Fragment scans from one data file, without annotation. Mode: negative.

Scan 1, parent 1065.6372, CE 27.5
large [above 50% of base peak]: [166.0631	210.0533	225.0770	387.1306]
small [below 15%]: [123.0443	151.0395	165.0553	181.0868	192.0427	207.0663	211.0569	226.0804	388.1339]

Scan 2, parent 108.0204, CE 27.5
large [above 50% of base peak]: [67.0290]
medium [15-50%]: [65.0134	82.0288	108.0206]
small [below 15%]: [50.0024	58.0286	65.9973	68.0130	79.0290]

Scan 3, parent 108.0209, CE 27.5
large [above 50% of base peak]: [108.0208]
medium [15-50%]: [67.0290]
small [below 15%]: [50.0024	58.0286	65.0133	65.9974	68.0130	79.0291	81.0335	81.0447	82.0288]

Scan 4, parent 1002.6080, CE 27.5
large [above 50% of base peak]: [245.0435	481.2582]
medium [15-50%]: [78.9579	152.9953	253.2177]
small [below 15%]: [171.0060	482.2615]

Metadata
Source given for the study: Macadamia ternifolia
MS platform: Q Exactive
Data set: Reference metabolome of Macadamia ternifolia, several tissues, redundant spectra removed
